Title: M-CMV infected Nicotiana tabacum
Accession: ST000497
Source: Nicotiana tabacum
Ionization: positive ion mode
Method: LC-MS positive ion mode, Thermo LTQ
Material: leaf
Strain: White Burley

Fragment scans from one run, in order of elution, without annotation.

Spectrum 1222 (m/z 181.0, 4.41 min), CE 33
<peaks>
95.0 (rel. int. 2)
107.0 (rel. int. 4)
131.9 (rel. int. 8)
133.0 (rel. int. 68)
134.0 (rel. int. 100)
135.0 (rel. int. 36)
138.9 (rel. int. 3)
145.1 (rel. int. 4)
149.0 (rel. int. 6)
160.9 (rel. int. 2)
162.0 (rel. int. 5)
163.0 (rel. int. 53)
164.0 (rel. int. 3)
</peaks>

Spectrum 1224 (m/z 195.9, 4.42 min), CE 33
<peaks>
134.1 (rel. int. 3)
135.1 (rel. int. 2)
163.0 (rel. int. 19)
163.9 (rel. int. 100)
177.1 (rel. int. 8)
178.1 (rel. int. 8)
179.1 (rel. int. 4)
181.7 (rel. int. 5)
</peaks>

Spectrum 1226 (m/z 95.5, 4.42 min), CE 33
<peaks>
66.9 (rel. int. 1)
95.8 (rel. int. 100)
</peaks>

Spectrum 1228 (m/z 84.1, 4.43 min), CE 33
<peaks>
83.0 (rel. int. 7)
83.9 (rel. int. 100)
</peaks>

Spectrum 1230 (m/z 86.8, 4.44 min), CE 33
<peaks>
68.9 (rel. int. 1)
86.9 (rel. int. 100)
</peaks>

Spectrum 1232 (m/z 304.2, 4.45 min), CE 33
<peaks>
199.0 (rel. int. 19)
285.2 (rel. int. 8)
286.8 (rel. int. 100)
</peaks>

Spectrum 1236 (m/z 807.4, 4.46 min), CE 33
<peaks>
613.4 (rel. int. 30)
645.4 (rel. int. 15)
652.5 (rel. int. 4)
684.5 (rel. int. 5)
775.5 (rel. int. 100)
</peaks>

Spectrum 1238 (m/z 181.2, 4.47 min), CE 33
<peaks>
132.1 (rel. int. 10)
133.1 (rel. int. 65)
134.1 (rel. int. 100)
135.1 (rel. int. 26)
148.9 (rel. int. 7)
161.0 (rel. int. 3)
162.2 (rel. int. 6)
163.0 (rel. int. 36)
164.1 (rel. int. 5)
</peaks>

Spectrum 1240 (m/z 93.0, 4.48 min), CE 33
<peaks>
60.8 (rel. int. 54)
92.8 (rel. int. 100)
</peaks>

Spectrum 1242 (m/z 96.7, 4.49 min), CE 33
<peaks>
68.9 (rel. int. 1)
96.9 (rel. int. 100)
</peaks>

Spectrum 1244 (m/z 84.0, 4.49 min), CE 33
<peaks>
82.9 (rel. int. 6)
83.9 (rel. int. 100)
</peaks>

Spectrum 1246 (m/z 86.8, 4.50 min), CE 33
<peaks>
57.0 (rel. int. 1)
59.0 (rel. int. 1)
69.1 (rel. int. 1)
70.0 (rel. int. 1)
86.8 (rel. int. 100)
</peaks>

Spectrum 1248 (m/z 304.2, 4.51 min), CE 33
<peaks>
198.9 (rel. int. 19)
285.2 (rel. int. 9)
286.1 (rel. int. 6)
286.8 (rel. int. 100)
</peaks>

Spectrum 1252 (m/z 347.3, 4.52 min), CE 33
<peaks>
329.1 (rel. int. 24)
330.2 (rel. int. 100)
</peaks>

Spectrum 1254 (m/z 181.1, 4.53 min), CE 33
<peaks>
132.2 (rel. int. 11)
132.9 (rel. int. 65)
134.0 (rel. int. 100)
135.0 (rel. int. 22)
148.9 (rel. int. 8)
160.8 (rel. int. 2)
162.1 (rel. int. 7)
163.1 (rel. int. 37)
164.1 (rel. int. 4)
</peaks>

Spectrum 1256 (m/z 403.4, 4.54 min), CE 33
<peaks>
190.0 (rel. int. 18)
208.2 (rel. int. 5)
216.2 (rel. int. 7)
234.0 (rel. int. 74)
235.2 (rel. int. 8)
313.3 (rel. int. 18)
356.6 (rel. int. 12)
357.4 (rel. int. 61)
358.3 (rel. int. 16)
359.3 (rel. int. 28)
360.4 (rel. int. 4)
384.4 (rel. int. 12)
385.4 (rel. int. 100)
386.4 (rel. int. 19)
</peaks>

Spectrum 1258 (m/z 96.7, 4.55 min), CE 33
<peaks>
95.9 (rel. int. 100)
96.9 (rel. int. 73)
</peaks>

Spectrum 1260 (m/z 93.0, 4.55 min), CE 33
<peaks>
60.9 (rel. int. 100)
74.9 (rel. int. 4)
80.8 (rel. int. 5)
</peaks>

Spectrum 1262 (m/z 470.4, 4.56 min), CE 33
<peaks>
453.2 (rel. int. 100)
</peaks>

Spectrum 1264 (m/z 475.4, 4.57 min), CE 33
<peaks>
277.3 (rel. int. 8)
295.9 (rel. int. 8)
326.7 (rel. int. 8)
346.5 (rel. int. 10)
347.2 (rel. int. 32)
347.9 (rel. int. 11)
358.9 (rel. int. 9)
377.3 (rel. int. 11)
405.3 (rel. int. 11)
431.2 (rel. int. 24)
432.3 (rel. int. 27)
439.3 (rel. int. 21)
457.2 (rel. int. 100)
459.5 (rel. int. 8)
</peaks>

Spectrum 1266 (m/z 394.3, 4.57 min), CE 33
<peaks>
191.1 (rel. int. 12)
209.2 (rel. int. 91)
377.1 (rel. int. 100)
</peaks>

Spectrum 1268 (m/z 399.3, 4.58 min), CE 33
<peaks>
172.9 (rel. int. 8)
198.2 (rel. int. 47)
200.3 (rel. int. 17)
272.3 (rel. int. 100)
273.3 (rel. int. 29)
293.4 (rel. int. 18)
308.7 (rel. int. 9)
339.5 (rel. int. 15)
345.3 (rel. int. 9)
353.4 (rel. int. 29)
355.3 (rel. int. 12)
363.4 (rel. int. 18)
380.3 (rel. int. 32)
381.3 (rel. int. 39)
</peaks>

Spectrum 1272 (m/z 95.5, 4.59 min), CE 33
<peaks>
94.9 (rel. int. 49)
96.0 (rel. int. 100)
</peaks>

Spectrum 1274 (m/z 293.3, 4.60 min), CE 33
<peaks>
217.1 (rel. int. 7)
219.1 (rel. int. 100)
220.2 (rel. int. 12)
275.2 (rel. int. 7)
</peaks>

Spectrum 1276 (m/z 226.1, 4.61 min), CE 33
<peaks>
209.2 (rel. int. 100)
</peaks>

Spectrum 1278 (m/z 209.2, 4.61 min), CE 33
<peaks>
133.1 (rel. int. 36)
134.0 (rel. int. 100)
135.0 (rel. int. 43)
136.1 (rel. int. 5)
</peaks>

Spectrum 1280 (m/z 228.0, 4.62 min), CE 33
<peaks>
210.1 (rel. int. 100)
211.2 (rel. int. 5)
</peaks>

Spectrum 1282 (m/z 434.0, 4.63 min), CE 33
<peaks>
225.1 (rel. int. 18)
306.4 (rel. int. 10)
323.0 (rel. int. 8)
379.4 (rel. int. 15)
380.4 (rel. int. 6)
387.3 (rel. int. 7)
389.4 (rel. int. 11)
397.3 (rel. int. 100)
398.3 (rel. int. 19)
401.3 (rel. int. 8)
414.5 (rel. int. 10)
415.4 (rel. int. 47)
416.3 (rel. int. 25)
417.0 (rel. int. 7)
</peaks>

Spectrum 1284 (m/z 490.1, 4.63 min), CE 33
<peaks>
473.3 (rel. int. 100)
</peaks>

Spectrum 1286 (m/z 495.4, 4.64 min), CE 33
<peaks>
255.1 (rel. int. 35)
269.2 (rel. int. 16)
327.3 (rel. int. 100)
328.4 (rel. int. 48)
345.1 (rel. int. 17)
407.7 (rel. int. 14)
419.6 (rel. int. 10)
420.5 (rel. int. 25)
421.4 (rel. int. 34)
448.2 (rel. int. 18)
449.3 (rel. int. 30)
476.4 (rel. int. 36)
477.4 (rel. int. 78)
478.5 (rel. int. 27)
</peaks>
